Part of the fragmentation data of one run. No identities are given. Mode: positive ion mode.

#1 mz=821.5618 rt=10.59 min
mz 87.0447 abund 21 / mz 200.1207 abund 19 / mz 229.1397 abund 14 / mz 309.2788 abund 14 / mz 565.9593 abund 15 / mz 706.1413 abund 16 / mz 706.8257 abund 19 / mz 733.5145 abund 15 / mz 802.8914 abund 67 / mz 803.2169 abund 55 / mz 803.4026 abund 16 / mz 803.5400 abund 22 / mz 803.5695 abund 26 / mz 803.8984 abund 28 / mz 818.5991 abund 15 / mz 819.5696 abund 14 / mz 819.9139 abund 27 / mz 821.5503 abund 100.

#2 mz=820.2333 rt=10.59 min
mz 87.0414 abund 20 / mz 226.9537 abund 19 / mz 333.2178 abund 35 / mz 337.0981 abund 18 / mz 365.1318 abund 27 / mz 417.2490 abund 22 / mz 559.5134 abund 20 / mz 706.1453 abund 19 / mz 706.4910 abund 49 / mz 802.8893 abund 44 / mz 803.2088 abund 51 / mz 806.8925 abund 18 / mz 816.0554 abund 100 / mz 816.5737 abund 63 / mz 817.0652 abund 35 / mz 818.2168 abund 33 / mz 818.5641 abund 18 / mz 820.2365 abund 89.

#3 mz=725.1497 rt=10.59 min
mz 87.0448 abund 14 / mz 287.1959 abund 7 / mz 337.1109 abund 7 / mz 685.3631 abund 8 / mz 685.4349 abund 100 / mz 686.4382 abund 37 / mz 687.4450 abund 14 / mz 699.4893 abund 9 / mz 706.1542 abund 47 / mz 706.4805 abund 77 / mz 706.8216 abund 33 / mz 707.1458 abund 17 / mz 721.5203 abund 9 / mz 721.8335 abund 9 / mz 722.4763 abund 8 / mz 723.1583 abund 7 / mz 723.4976 abund 12 / mz 725.1584 abund 34.

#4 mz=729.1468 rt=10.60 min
mz 337.1074 abund 11 / mz 685.4372 abund 100 / mz 686.4402 abund 42 / mz 687.4413 abund 12 / mz 705.4459 abund 7 / mz 706.1540 abund 65 / mz 706.4858 abund 59 / mz 706.8212 abund 43 / mz 707.1580 abund 33 / mz 707.4876 abund 8 / mz 725.1391 abund 13 / mz 725.4862 abund 22 / mz 725.8267 abund 20 / mz 726.1667 abund 11 / mz 726.4771 abund 8 / mz 726.4998 abund 8 / mz 726.6034 abund 8 / mz 727.4756 abund 49.

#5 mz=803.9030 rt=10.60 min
mz 99.0806 abund 12 / mz 175.1302 abund 6 / mz 233.1772 abund 7 / mz 351.2234 abund 6 / mz 389.2541 abund 7 / mz 438.2876 abund 6 / mz 447.3003 abund 6 / mz 496.3290 abund 10 / mz 505.3371 abund 7 / mz 583.3907 abund 6 / mz 737.5081 abund 10 / mz 795.5559 abund 14 / mz 796.5415 abund 6 / mz 801.2357 abund 22 / mz 801.5704 abund 35 / mz 801.9031 abund 29 / mz 802.2359 abund 10 / mz 803.8933 abund 100.

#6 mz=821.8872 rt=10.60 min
mz 87.0436 abund 19 / mz 353.9117 abund 5 / mz 466.8127 abund 6 / mz 655.4354 abund 6 / mz 706.1322 abund 5 / mz 706.5028 abund 8 / mz 777.5326 abund 5 / mz 802.8871 abund 37 / mz 803.2144 abund 27 / mz 803.5565 abund 21 / mz 804.2238 abund 6 / mz 818.2405 abund 7 / mz 818.5876 abund 9 / mz 818.8619 abund 6 / mz 819.8972 abund 12 / mz 820.1271 abund 7 / mz 820.2369 abund 23 / mz 821.8854 abund 100.

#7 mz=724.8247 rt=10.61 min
mz 87.0438 abund 13 / mz 145.0841 abund 6 / mz 337.1040 abund 5 / mz 685.3820 abund 10 / mz 685.4366 abund 100 / mz 686.3799 abund 5 / mz 686.4376 abund 34 / mz 687.4371 abund 12 / mz 706.1560 abund 42 / mz 706.4855 abund 26 / mz 706.8221 abund 19 / mz 707.1490 abund 12 / mz 721.4822 abund 7 / mz 721.5253 abund 5 / mz 721.5702 abund 8 / mz 722.5049 abund 11 / mz 723.1598 abund 9 / mz 724.8249 abund 53.

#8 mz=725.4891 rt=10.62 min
mz 87.0439 abund 9 / mz 156.0973 abund 6 / mz 157.1244 abund 8 / mz 233.1855 abund 5 / mz 337.1056 abund 8 / mz 663.4639 abund 6 / mz 685.4379 abund 100 / mz 686.4482 abund 42 / mz 687.4394 abund 14 / mz 706.1515 abund 42 / mz 706.4845 abund 52 / mz 706.8170 abund 37 / mz 707.1545 abund 11 / mz 707.4890 abund 5 / mz 722.4990 abund 17 / mz 723.1689 abund 6 / mz 723.5044 abund 19 / mz 725.4926 abund 44.

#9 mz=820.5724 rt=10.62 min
mz 87.0418 abund 39 / mz 337.1039 abund 32 / mz 371.2534 abund 48 / mz 510.8229 abund 32 / mz 685.4230 abund 41 / mz 736.4887 abund 41 / mz 767.8047 abund 34 / mz 785.5414 abund 32 / mz 786.5261 abund 30 / mz 802.8971 abund 64 / mz 803.2215 abund 100 / mz 803.5433 abund 71 / mz 816.5626 abund 84 / mz 817.0616 abund 36 / mz 817.5601 abund 41 / mz 818.5934 abund 66 / mz 818.9144 abund 46 / mz 819.0370 abund 30.

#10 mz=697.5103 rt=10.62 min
mz 81.0304 abund 80 / mz 99.0806 abund 54 / mz 117.0900 abund 99 / mz 157.1229 abund 67 / mz 186.1231 abund 78 / mz 247.8302 abund 100 / mz 267.1797 abund 96 / mz 302.7069 abund 54 / mz 313.1997 abund 60 / mz 409.2686 abund 67 / mz 438.2895 abund 66 / mz 467.3103 abund 82 / mz 496.3313 abund 76 / mz 563.3749 abund 57 / mz 583.8937 abund 65 / mz 694.9663 abund 59 / mz 695.4721 abund 72 / mz 695.9763 abund 55.

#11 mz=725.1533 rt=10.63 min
mz 87.0445 abund 17 / mz 325.2156 abund 6 / mz 621.4098 abund 6 / mz 663.4581 abund 8 / mz 685.4324 abund 100 / mz 686.4425 abund 32 / mz 687.4396 abund 18 / mz 706.1503 abund 60 / mz 706.4803 abund 52 / mz 706.8164 abund 19 / mz 707.1516 abund 12 / mz 707.4926 abund 7 / mz 721.4680 abund 6 / mz 721.5001 abund 6 / mz 722.5150 abund 10 / mz 723.1710 abund 24 / mz 723.5089 abund 17 / mz 725.1520 abund 72.

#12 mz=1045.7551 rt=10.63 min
mz 99.0798 abund 18 / mz 117.0933 abund 18 / mz 389.2574 abund 25 / mz 447.2960 abund 17 / mz 505.3324 abund 20 / mz 506.3331 abund 14 / mz 621.4066 abund 17 / mz 622.4240 abund 16 / mz 679.4570 abund 26 / mz 737.5099 abund 23 / mz 738.5013 abund 15 / mz 795.5428 abund 28 / mz 853.5819 abund 21 / mz 854.5802 abund 18 / mz 911.6223 abund 37 / mz 969.6712 abund 23 / mz 1044.2505 abund 24 / mz 1045.7511 abund 100.

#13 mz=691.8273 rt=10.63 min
mz 87.0428 abund 49 / mz 115.0762 abund 22 / mz 117.0901 abund 22 / mz 137.1083 abund 42 / mz 159.1244 abund 26 / mz 175.1356 abund 38 / mz 311.2948 abund 25 / mz 313.0624 abund 20 / mz 322.2176 abund 40 / mz 337.1059 abund 21 / mz 366.0006 abund 21 / mz 373.9214 abund 20 / mz 447.2835 abund 32 / mz 641.4387 abund 34 / mz 649.4388 abund 26 / mz 679.4738 abund 20 / mz 688.4672 abund 27 / mz 689.4431 abund 100.

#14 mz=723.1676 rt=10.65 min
mz 87.0452 abund 17 / mz 117.0911 abund 10 / mz 200.1211 abund 6 / mz 257.1574 abund 7 / mz 258.1792 abund 7 / mz 337.1075 abund 18 / mz 371.2328 abund 7 / mz 387.2329 abund 7 / mz 495.2661 abund 7 / mz 685.4344 abund 100 / mz 686.4317 abund 23 / mz 704.4653 abund 7 / mz 706.1505 abund 9 / mz 706.2023 abund 6 / mz 706.4916 abund 17 / mz 720.4847 abund 8 / mz 721.4899 abund 27 / mz 723.1588 abund 18.

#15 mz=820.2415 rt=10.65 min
mz 87.0450 abund 48 / mz 117.0927 abund 18 / mz 315.2028 abund 15 / mz 509.8177 abund 15 / mz 684.4601 abund 16 / mz 686.4376 abund 16 / mz 706.1623 abund 24 / mz 706.8140 abund 18 / mz 737.5049 abund 16 / mz 802.8931 abund 45 / mz 803.2123 abund 38 / mz 816.0110 abund 18 / mz 816.0640 abund 38 / mz 816.5594 abund 44 / mz 817.0735 abund 24 / mz 818.5792 abund 22 / mz 818.6276 abund 19 / mz 820.2314 abund 100.

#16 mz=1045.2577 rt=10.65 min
mz 87.0449 abund 14 / mz 117.0910 abund 11 / mz 215.1436 abund 11 / mz 331.2100 abund 19 / mz 390.2573 abund 16 / mz 505.3401 abund 13 / mz 506.3362 abund 13 / mz 563.3713 abund 16 / mz 621.4268 abund 29 / mz 677.4410 abund 14 / mz 679.4559 abund 23 / mz 706.4797 abund 13 / mz 795.5513 abund 17 / mz 796.5760 abund 18 / mz 853.5876 abund 14 / mz 911.6226 abund 22 / mz 1042.7814 abund 12 / mz 1045.2542 abund 100.

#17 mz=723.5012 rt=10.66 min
mz 87.0439 abund 28 / mz 99.0804 abund 8 / mz 351.2268 abund 10 / mz 642.7780 abund 7 / mz 677.4349 abund 11 / mz 685.4351 abund 100 / mz 686.4360 abund 40 / mz 687.4371 abund 6 / mz 705.1174 abund 6 / mz 706.1619 abund 21 / mz 706.4850 abund 17 / mz 709.4785 abund 9 / mz 719.7983 abund 9 / mz 719.9733 abund 7 / mz 720.8223 abund 8 / mz 721.5060 abund 30 / mz 721.6420 abund 7 / mz 723.5011 abund 21.

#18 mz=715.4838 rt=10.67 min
mz 157.1219 abund 33 / mz 175.1353 abund 23 / mz 213.1168 abund 24 / mz 286.1925 abund 25 / mz 337.1044 abund 35 / mz 611.9016 abund 24 / mz 711.4539 abund 24 / mz 711.5095 abund 24 / mz 711.8152 abund 46 / mz 712.1475 abund 34 / mz 712.1808 abund 46 / mz 712.4872 abund 36 / mz 713.1531 abund 31 / mz 713.4791 abund 29 / mz 713.5885 abund 23 / mz 713.8293 abund 41 / mz 713.9767 abund 24 / mz 715.4863 abund 100.

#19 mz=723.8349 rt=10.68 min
mz 81.0318 abund 16 / mz 87.0451 abund 20 / mz 99.0812 abund 11 / mz 117.0926 abund 13 / mz 255.1625 abund 7 / mz 373.2458 abund 7 / mz 487.3322 abund 9 / mz 563.3751 abund 9 / mz 663.4461 abund 10 / mz 685.3392 abund 11 / mz 685.4371 abund 100 / mz 686.4348 abund 27 / mz 706.1555 abund 23 / mz 706.4902 abund 10 / mz 720.5001 abund 9 / mz 721.5176 abund 22 / mz 721.8407 abund 8 / mz 723.8426 abund 38.

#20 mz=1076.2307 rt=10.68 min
mz 87.0457 abund 11 / mz 226.9511 abund 4 / mz 413.2877 abund 5 / mz 736.4807 abund 5 / mz 880.5678 abund 7 / mz 997.6617 abund 4 / mz 1048.2278 abund 7 / mz 1048.7441 abund 15 / mz 1049.2142 abund 4 / mz 1052.7234 abund 5 / mz 1053.7192 abund 4 / mz 1071.7722 abund 5 / mz 1072.7408 abund 5 / mz 1073.2511 abund 25 / mz 1073.7467 abund 29 / mz 1074.2524 abund 19 / mz 1074.7290 abund 12 / mz 1076.2266 abund 100.

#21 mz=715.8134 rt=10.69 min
mz 226.9482 abund 14 / mz 233.1779 abund 17 / mz 331.2344 abund 12 / mz 337.1104 abund 30 / mz 359.2140 abund 20 / mz 466.8155 abund 12 / mz 495.8134 abund 11 / mz 525.3450 abund 12 / mz 553.3812 abund 10 / mz 712.1448 abund 12 / mz 712.4800 abund 21 / mz 712.9424 abund 23 / mz 713.1481 abund 14 / mz 713.4376 abund 11 / mz 713.4805 abund 14 / mz 713.8327 abund 12 / mz 713.9694 abund 11 / mz 715.8126 abund 100.

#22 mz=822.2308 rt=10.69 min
mz 87.0427 abund 18 / mz 117.0900 abund 9 / mz 226.9541 abund 5 / mz 706.4781 abund 11 / mz 785.5280 abund 7 / mz 793.5405 abund 6 / mz 802.9014 abund 15 / mz 803.2239 abund 23 / mz 803.5600 abund 24 / mz 803.9103 abund 6 / mz 805.2371 abund 5 / mz 818.2326 abund 6 / mz 818.9304 abund 10 / mz 819.8799 abund 14 / mz 819.9353 abund 9 / mz 820.2373 abund 32 / mz 820.5671 abund 38 / mz 822.2289 abund 100.

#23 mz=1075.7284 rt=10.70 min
mz 87.0432 abund 9 / mz 97.0656 abund 3 / mz 99.0828 abund 6 / mz 117.0955 abund 2 / mz 284.1588 abund 4 / mz 302.2092 abund 3 / mz 725.1199 abund 3 / mz 881.5683 abund 3 / mz 904.9537 abund 3 / mz 992.4512 abund 3 / mz 1012.9760 abund 3 / mz 1047.7279 abund 8 / mz 1049.7467 abund 3 / mz 1052.7234 abund 5 / mz 1053.2255 abund 4 / mz 1073.2367 abund 31 / mz 1073.7515 abund 26 / mz 1075.7247 abund 100.

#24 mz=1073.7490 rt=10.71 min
mz 87.0419 abund 27 / mz 145.0854 abund 22 / mz 157.1175 abund 21 / mz 200.1232 abund 36 / mz 337.1122 abund 34 / mz 373.2455 abund 19 / mz 680.9652 abund 20 / mz 725.4962 abund 20 / mz 742.5115 abund 18 / mz 806.0875 abund 23 / mz 850.2225 abund 23 / mz 1002.1833 abund 20 / mz 1039.4919 abund 21 / mz 1052.1332 abund 19 / mz 1053.2344 abund 56 / mz 1069.2347 abund 32 / mz 1071.3000 abund 24 / mz 1073.7467 abund 100.

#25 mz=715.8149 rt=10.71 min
mz 99.0802 abund 17 / mz 117.0919 abund 16 / mz 157.1216 abund 21 / mz 263.0291 abund 16 / mz 324.8869 abund 15 / mz 325.2277 abund 16 / mz 337.1051 abund 38 / mz 429.2920 abund 15 / mz 525.8567 abund 17 / mz 712.1628 abund 27 / mz 712.4516 abund 21 / mz 712.5659 abund 18 / mz 712.9548 abund 25 / mz 713.4779 abund 37 / mz 713.8330 abund 19 / mz 713.9681 abund 15 / mz 714.1641 abund 23 / mz 715.8233 abund 100.

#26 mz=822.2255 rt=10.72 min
mz 87.0440 abund 21 / mz 99.0801 abund 10 / mz 117.0939 abund 12 / mz 200.1245 abund 13 / mz 337.1071 abund 10 / mz 495.8348 abund 17 / mz 685.4406 abund 11 / mz 706.4839 abund 11 / mz 802.8911 abund 29 / mz 803.2155 abund 18 / mz 803.5480 abund 22 / mz 803.8893 abund 14 / mz 818.5727 abund 14 / mz 819.5866 abund 15 / mz 819.8950 abund 44 / mz 820.2337 abund 27 / mz 820.5624 abund 67 / mz 822.2239 abund 100.

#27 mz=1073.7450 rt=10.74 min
mz 81.0317 abund 29 / mz 87.0282 abund 17 / mz 175.1352 abund 38 / mz 186.1300 abund 20 / mz 329.2835 abund 22 / mz 458.2888 abund 20 / mz 507.0142 abund 20 / mz 591.3759 abund 22 / mz 795.5568 abund 28 / mz 824.5486 abund 18 / mz 853.5885 abund 21 / mz 969.8118 abund 18 / mz 1030.2067 abund 22 / mz 1047.7419 abund 23 / mz 1052.7393 abund 22 / mz 1053.2194 abund 34 / mz 1069.6998 abund 23 / mz 1073.7434 abund 100.

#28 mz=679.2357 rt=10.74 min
mz 337.1036 abund 40 / mz 338.1100 abund 8 / mz 365.1352 abund 100 / mz 366.1388 abund 17 / mz 631.4050 abund 4 / mz 677.4039 abund 17.

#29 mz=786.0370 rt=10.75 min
mz 81.0291 abund 30 / mz 124.0855 abund 84 / mz 125.0815 abund 34 / mz 157.1218 abund 44 / mz 158.1298 abund 35 / mz 165.0954 abund 34 / mz 309.2719 abund 32 / mz 333.2148 abund 31 / mz 337.1044 abund 58 / mz 445.2094 abund 33 / mz 706.4984 abund 65 / mz 782.5357 abund 45 / mz 783.0342 abund 82 / mz 783.1755 abund 98 / mz 783.5446 abund 100 / mz 783.6346 abund 36 / mz 783.8817 abund 86 / mz 784.2294 abund 68.

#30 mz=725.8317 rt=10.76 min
mz 81.0314 abund 5 / mz 87.0438 abund 11 / mz 99.0818 abund 4 / mz 117.0907 abund 4 / mz 157.1239 abund 4 / mz 197.1155 abund 3 / mz 203.1303 abund 3 / mz 215.1491 abund 4 / mz 233.1745 abund 4 / mz 267.1764 abund 4 / mz 685.4351 abund 20 / mz 686.4352 abund 11 / mz 706.4891 abund 4 / mz 723.1663 abund 11 / mz 723.4980 abund 14 / mz 723.8375 abund 21 / mz 724.1793 abund 12 / mz 725.8290 abund 100.

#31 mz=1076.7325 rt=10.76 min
mz 87.0458 abund 12 / mz 371.2437 abund 4 / mz 429.2848 abund 4 / mz 591.3661 abund 4 / mz 803.2081 abund 4 / mz 1047.7056 abund 4 / mz 1048.2268 abund 4 / mz 1052.7107 abund 3 / mz 1053.2389 abund 8 / mz 1053.7159 abund 6 / mz 1073.0616 abund 4 / mz 1073.2484 abund 15 / mz 1073.7554 abund 23 / mz 1074.2637 abund 15 / mz 1074.6798 abund 5 / mz 1074.7644 abund 18 / mz 1075.1973 abund 5 / mz 1076.7356 abund 100.

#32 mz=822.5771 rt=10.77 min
mz 87.0437 abund 28 / mz 200.1268 abund 12 / mz 229.1455 abund 8 / mz 365.0895 abund 9 / mz 561.3674 abund 10 / mz 685.4292 abund 9 / mz 791.5278 abund 8 / mz 801.0406 abund 9 / mz 802.8752 abund 23 / mz 803.2187 abund 29 / mz 803.5569 abund 22 / mz 819.5949 abund 10 / mz 819.8896 abund 49 / mz 820.2327 abund 49 / mz 820.5590 abund 57 / mz 820.9172 abund 24 / mz 821.0444 abund 16 / mz 822.5677 abund 100.

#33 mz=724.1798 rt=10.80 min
mz 81.0304 abund 16 / mz 87.0430 abund 21 / mz 117.0902 abund 38 / mz 186.1226 abund 16 / mz 215.1460 abund 16 / mz 233.1774 abund 21 / mz 267.1810 abund 15 / mz 305.8765 abund 14 / mz 313.1976 abund 15 / mz 325.2156 abund 17 / mz 621.4109 abund 25 / mz 679.4635 abund 18 / mz 685.4337 abund 100 / mz 686.4353 abund 24 / mz 687.4434 abund 14 / mz 721.5099 abund 22 / mz 721.8503 abund 19 / mz 724.1807 abund 73.

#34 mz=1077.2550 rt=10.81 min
mz 87.0449 abund 3 / mz 302.2108 abund 2 / mz 470.3385 abund 2 / mz 533.3206 abund 3 / mz 679.4611 abund 6 / mz 795.5428 abund 3 / mz 911.6181 abund 3 / mz 937.6219 abund 3 / mz 1047.7238 abund 4 / mz 1048.2590 abund 5 / mz 1053.2239 abund 2 / mz 1073.2444 abund 7 / mz 1073.7494 abund 4 / mz 1074.2574 abund 9 / mz 1074.7842 abund 11 / mz 1075.2675 abund 10 / mz 1075.7255 abund 39 / mz 1077.2498 abund 100.

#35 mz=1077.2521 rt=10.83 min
mz 87.0417 abund 7 / mz 101.0959 abund 3 / mz 157.1219 abund 4 / mz 337.0938 abund 2 / mz 447.3002 abund 3 / mz 525.3426 abund 3 / mz 563.3814 abund 3 / mz 737.5087 abund 4 / mz 911.6360 abund 2 / mz 1053.2269 abund 3 / mz 1073.2434 abund 8 / mz 1073.7629 abund 8 / mz 1074.2727 abund 7 / mz 1074.7695 abund 10 / mz 1075.2067 abund 3 / mz 1075.2830 abund 6 / mz 1075.7249 abund 41 / mz 1077.2495 abund 100.

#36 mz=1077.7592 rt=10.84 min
mz 81.0323 abund 3 / mz 87.0447 abund 4 / mz 563.3774 abund 3 / mz 709.3500 abund 3 / mz 737.5005 abund 5 / mz 795.5378 abund 4 / mz 911.6249 abund 3 / mz 1052.7163 abund 4 / mz 1053.7295 abund 4 / mz 1073.2054 abund 3 / mz 1073.7329 abund 9 / mz 1074.2623 abund 16 / mz 1074.7810 abund 15 / mz 1075.2819 abund 11 / mz 1075.7275 abund 33 / mz 1076.1368 abund 7 / mz 1076.2256 abund 39 / mz 1077.7509 abund 100.

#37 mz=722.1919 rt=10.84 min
mz 117.0908 abund 72 / mz 157.1220 abund 66 / mz 247.8301 abund 56 / mz 255.1524 abund 38 / mz 267.1818 abund 48 / mz 273.1789 abund 38 / mz 389.2529 abund 72 / mz 409.2653 abund 39 / mz 409.7693 abund 36 / mz 438.2892 abund 61 / mz 447.2899 abund 67 / mz 496.3278 abund 50 / mz 496.8296 abund 42 / mz 505.3328 abund 40 / mz 563.3755 abund 45 / mz 621.4234 abund 50 / mz 679.4606 abund 100 / mz 685.4373 abund 66.

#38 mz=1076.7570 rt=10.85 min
mz 99.0783 abund 3 / mz 117.0893 abund 3 / mz 175.1320 abund 3 / mz 177.1240 abund 2 / mz 621.4225 abund 3 / mz 679.4636 abund 3 / mz 726.1512 abund 3 / mz 737.4938 abund 3 / mz 795.5496 abund 4 / mz 853.5824 abund 3 / mz 861.9328 abund 3 / mz 912.6237 abund 2 / mz 1027.6937 abund 2 / mz 1073.2521 abund 4 / mz 1073.7686 abund 7 / mz 1074.2650 abund 18 / mz 1074.7682 abund 10 / mz 1076.7489 abund 100.

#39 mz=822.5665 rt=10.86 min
mz 81.0314 abund 5 / mz 87.0416 abund 5 / mz 99.0801 abund 6 / mz 337.0990 abund 5 / mz 363.9259 abund 4 / mz 458.8020 abund 4 / mz 786.5454 abund 8 / mz 803.2067 abund 4 / mz 803.5660 abund 7 / mz 819.2350 abund 4 / mz 819.5811 abund 5 / mz 819.9138 abund 14 / mz 820.2391 abund 15 / mz 820.5786 abund 19 / mz 820.6545 abund 4 / mz 820.9059 abund 18 / mz 821.0529 abund 8 / mz 822.5688 abund 100.

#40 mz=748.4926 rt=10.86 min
mz 87.0456 abund 8 / mz 365.1440 abund 12 / mz 412.2735 abund 9 / mz 615.5711 abund 10 / mz 679.4532 abund 9 / mz 724.8078 abund 12 / mz 725.1494 abund 12 / mz 725.5042 abund 53 / mz 725.8337 abund 100 / mz 726.1664 abund 82 / mz 726.5007 abund 40 / mz 726.8373 abund 26 / mz 744.4935 abund 35 / mz 744.8349 abund 39 / mz 745.1635 abund 24 / mz 745.4983 abund 14 / mz 745.8387 abund 12 / mz 746.7701 abund 8.

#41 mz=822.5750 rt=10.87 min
mz 87.0442 abund 5 / mz 117.0938 abund 5 / mz 215.1461 abund 4 / mz 325.2175 abund 4 / mz 496.3358 abund 5 / mz 545.3575 abund 4 / mz 582.3835 abund 4 / mz 685.4338 abund 4 / mz 795.5390 abund 4 / mz 803.2312 abund 5 / mz 818.9214 abund 6 / mz 819.5956 abund 4 / mz 819.9053 abund 4 / mz 820.2261 abund 10 / mz 820.5579 abund 15 / mz 820.9183 abund 19 / mz 821.0595 abund 6 / mz 822.5654 abund 100.

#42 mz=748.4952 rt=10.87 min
mz 234.1911 abund 6 / mz 338.1067 abund 5 / mz 551.7851 abund 7 / mz 615.5715 abund 8 / mz 615.6973 abund 5 / mz 724.8140 abund 5 / mz 725.2019 abund 6 / mz 725.4976 abund 100 / mz 725.8314 abund 91 / mz 726.1631 abund 55 / mz 726.4999 abund 32 / mz 726.8455 abund 6 / mz 727.1578 abund 7 / mz 744.4980 abund 19 / mz 744.8302 abund 16 / mz 745.1700 abund 21 / mz 745.4197 abund 7 / mz 745.5345 abund 19.

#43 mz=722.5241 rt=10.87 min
mz 99.0790 abund 71 / mz 117.0904 abund 62 / mz 186.1223 abund 54 / mz 267.1776 abund 51 / mz 273.1869 abund 64 / mz 305.8718 abund 50 / mz 389.2543 abund 56 / mz 409.2673 abund 68 / mz 438.2851 abund 77 / mz 438.7906 abund 57 / mz 447.2904 abund 73 / mz 467.3069 abund 82 / mz 467.8110 abund 52 / mz 505.3339 abund 56 / mz 554.3716 abund 75 / mz 621.4153 abund 100 / mz 679.4584 abund 86 / mz 685.4337 abund 91.

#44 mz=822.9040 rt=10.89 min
mz 117.0896 abund 10 / mz 175.1343 abund 9 / mz 226.9546 abund 8 / mz 325.2147 abund 10 / mz 409.2719 abund 8 / mz 438.2845 abund 11 / mz 496.3308 abund 14 / mz 616.5878 abund 9 / mz 791.2103 abund 7 / mz 803.2334 abund 9 / mz 803.5583 abund 9 / mz 819.5980 abund 11 / mz 819.9025 abund 15 / mz 820.2210 abund 24 / mz 820.5957 abund 39 / mz 820.9166 abund 38 / mz 821.2651 abund 23 / mz 822.9001 abund 100.

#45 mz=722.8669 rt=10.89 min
mz 87.0446 abund 52 / mz 117.0892 abund 97 / mz 175.1333 abund 81 / mz 233.1744 abund 48 / mz 244.1671 abund 50 / mz 363.9112 abund 60 / mz 380.2480 abund 62 / mz 389.2529 abund 100 / mz 409.2648 abund 53 / mz 467.3080 abund 95 / mz 467.8071 abund 56 / mz 496.3292 abund 66 / mz 525.3515 abund 48 / mz 554.3669 abund 51 / mz 563.3669 abund 51 / mz 621.4145 abund 70 / mz 679.4628 abund 80 / mz 685.4388 abund 86.

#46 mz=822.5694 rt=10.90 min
mz 87.0428 abund 4 / mz 99.0826 abund 5 / mz 115.0740 abund 4 / mz 389.2495 abund 4 / mz 496.3257 abund 3 / mz 615.5806 abund 4 / mz 725.8334 abund 3 / mz 795.5404 abund 3 / mz 802.8908 abund 4 / mz 803.2341 abund 5 / mz 818.5835 abund 4 / mz 819.2700 abund 5 / mz 819.8483 abund 3 / mz 819.9146 abund 5 / mz 820.2224 abund 15 / mz 820.5710 abund 25 / mz 820.9135 abund 18 / mz 822.5681 abund 100.

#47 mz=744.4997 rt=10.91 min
mz 87.0441 abund 25 / mz 99.0799 abund 10 / mz 186.1199 abund 5 / mz 233.1786 abund 7 / mz 257.1663 abund 13 / mz 362.9295 abund 5 / mz 530.3597 abund 5 / mz 725.4940 abund 39 / mz 725.8333 abund 73 / mz 726.1654 abund 39 / mz 726.5048 abund 17 / mz 726.8430 abund 9 / mz 741.1919 abund 6 / mz 741.4980 abund 7 / mz 741.6293 abund 6 / mz 742.5120 abund 35 / mz 742.8440 abund 33 / mz 744.5043 abund 100.

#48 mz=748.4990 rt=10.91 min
mz 226.9511 abund 6 / mz 337.1026 abund 7 / mz 659.4199 abund 7 / mz 706.5049 abund 6 / mz 724.8172 abund 6 / mz 725.4984 abund 87 / mz 725.8296 abund 100 / mz 726.1685 abund 38 / mz 726.5032 abund 25 / mz 726.8307 abund 9 / mz 744.5057 abund 26 / mz 744.8315 abund 56 / mz 745.1671 abund 45 / mz 745.4957 abund 19 / mz 745.8398 abund 18 / mz 746.1713 abund 6 / mz 746.8611 abund 7 / mz 748.4918 abund 14.

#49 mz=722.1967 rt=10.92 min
mz 87.0432 abund 47 / mz 117.0918 abund 46 / mz 157.1228 abund 59 / mz 175.1314 abund 71 / mz 233.1739 abund 56 / mz 305.8737 abund 67 / mz 371.2415 abund 46 / mz 380.7475 abund 46 / mz 389.2482 abund 79 / mz 409.2668 abund 49 / mz 447.2940 abund 69 / mz 467.3072 abund 100 / mz 496.8273 abund 51 / mz 554.3720 abund 63 / mz 621.4131 abund 75 / mz 679.4577 abund 60 / mz 685.4315 abund 48 / mz 719.4962 abund 50.

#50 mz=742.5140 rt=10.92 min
mz 81.0316 abund 31 / mz 87.0448 abund 98 / mz 117.0917 abund 28 / mz 175.1342 abund 57 / mz 185.1170 abund 28 / mz 261.1387 abund 32 / mz 267.1715 abund 32 / mz 301.1941 abund 28 / mz 337.1102 abund 50 / mz 345.2213 abund 36 / mz 503.3210 abund 33 / mz 632.9557 abund 37 / mz 717.4173 abund 28 / mz 725.5079 abund 87 / mz 725.8276 abund 96 / mz 733.1926 abund 31 / mz 739.8088 abund 41 / mz 742.5114 abund 100.

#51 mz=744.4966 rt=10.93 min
mz 81.0311 abund 10 / mz 87.0424 abund 14 / mz 117.0907 abund 6 / mz 166.1235 abund 7 / mz 200.1219 abund 9 / mz 226.9490 abund 7 / mz 229.1441 abund 7 / mz 233.1842 abund 6 / mz 373.9129 abund 6 / mz 725.1472 abund 8 / mz 725.4943 abund 61 / mz 725.8331 abund 71 / mz 726.1585 abund 34 / mz 726.4946 abund 21 / mz 741.1825 abund 6 / mz 742.5087 abund 35 / mz 742.8455 abund 38 / mz 744.4985 abund 100.

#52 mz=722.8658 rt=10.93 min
mz 81.0312 abund 62 / mz 99.0799 abund 59 / mz 117.0912 abund 100 / mz 175.1341 abund 47 / mz 186.1252 abund 58 / mz 325.2196 abund 58 / mz 380.2464 abund 50 / mz 389.2520 abund 47 / mz 438.2857 abund 61 / mz 438.7908 abund 56 / mz 447.3010 abund 76 / mz 467.3124 abund 65 / mz 496.3300 abund 68 / mz 505.3345 abund 51 / mz 563.3753 abund 78 / mz 621.4185 abund 57 / mz 679.4586 abund 64 / mz 685.4349 abund 78.

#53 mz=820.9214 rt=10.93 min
mz 87.0440 abund 30 / mz 90.9779 abund 39 / mz 389.2523 abund 29 / mz 438.2868 abund 28 / mz 447.2946 abund 24 / mz 525.3536 abund 28 / mz 583.8898 abund 30 / mz 616.5983 abund 27 / mz 679.4575 abund 29 / mz 725.8390 abund 44 / mz 737.4979 abund 25 / mz 795.5543 abund 51 / mz 803.2249 abund 31 / mz 814.9012 abund 24 / mz 817.8914 abund 27 / mz 818.6198 abund 24 / mz 818.8929 abund 34 / mz 820.9135 abund 100.

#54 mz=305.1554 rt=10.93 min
mz 111.0365 abund 6 / mz 155.9052 abund 8 / mz 170.0166 abund 4 / mz 170.9850 abund 4 / mz 190.8954 abund 4 / mz 212.2381 abund 4 / mz 222.0046 abund 4 / mz 226.8698 abund 5 / mz 262.8273 abund 4 / mz 303.1202 abund 4 / mz 305.1576 abund 100.

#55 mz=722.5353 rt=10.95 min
mz 117.0908 abund 93 / mz 175.1336 abund 56 / mz 267.1807 abund 66 / mz 325.2198 abund 65 / mz 363.9130 abund 76 / mz 380.2487 abund 68 / mz 389.2475 abund 73 / mz 409.2664 abund 59 / mz 438.2884 abund 56 / mz 447.2932 abund 84 / mz 467.3078 abund 51 / mz 496.3322 abund 48 / mz 505.3383 abund 91 / mz 525.3528 abund 47 / mz 621.4173 abund 100 / mz 679.4591 abund 58 / mz 680.4626 abund 52 / mz 685.4393 abund 72.

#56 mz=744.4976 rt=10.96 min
mz 81.0314 abund 5 / mz 87.0443 abund 9 / mz 200.1215 abund 3 / mz 226.9503 abund 3 / mz 255.1520 abund 3 / mz 287.1846 abund 3 / mz 725.4996 abund 22 / mz 725.8298 abund 33 / mz 726.1674 abund 16 / mz 726.4989 abund 7 / mz 726.8478 abund 3 / mz 740.8517 abund 4 / mz 741.1892 abund 5 / mz 741.4890 abund 4 / mz 742.1819 abund 3 / mz 742.5118 abund 17 / mz 742.8491 abund 23 / mz 744.4980 abund 100.

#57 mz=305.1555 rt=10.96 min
mz 91.0549 abund 3 / mz 212.2382 abund 7 / mz 238.9541 abund 2 / mz 249.1398 abund 3 / mz 264.1674 abund 2 / mz 302.3298 abund 2 / mz 303.1411 abund 6 / mz 303.1909 abund 2 / mz 303.2670 abund 2 / mz 305.1569 abund 100.

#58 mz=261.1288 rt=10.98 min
mz 90.9714 abund 2 / mz 123.0997 abund 2 / mz 175.0003 abund 2 / mz 177.1158 abund 2 / mz 179.1122 abund 2 / mz 261.1299 abund 100.

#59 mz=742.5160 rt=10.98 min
mz 87.0444 abund 89 / mz 99.0789 abund 36 / mz 200.1194 abund 49 / mz 233.1752 abund 47 / mz 261.1742 abund 32 / mz 325.2215 abund 41 / mz 337.1059 abund 43 / mz 351.2205 abund 29 / mz 421.9755 abund 33 / mz 445.2901 abund 33 / mz 533.3378 abund 31 / mz 561.3577 abund 32 / mz 725.5044 abund 99 / mz 725.8277 abund 56 / mz 726.1659 abund 43 / mz 739.4640 abund 33 / mz 740.8201 abund 60 / mz 742.5190 abund 100.

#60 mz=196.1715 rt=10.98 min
mz 85.0646 abund 15 / mz 96.0864 abund 5 / mz 99.0794 abund 13 / mz 113.0936 abund 10 / mz 137.1308 abund 9 / mz 155.1449 abund 4 / mz 178.9398 abund 5 / mz 196.1705 abund 100.

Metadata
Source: Homo sapiens
Acquired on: maXis
Study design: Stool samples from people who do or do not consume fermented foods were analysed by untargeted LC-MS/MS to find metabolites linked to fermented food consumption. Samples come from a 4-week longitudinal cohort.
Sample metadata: material: feces
Project: Danone fermentation study
Tags: fecal, fermentation, fermented foods
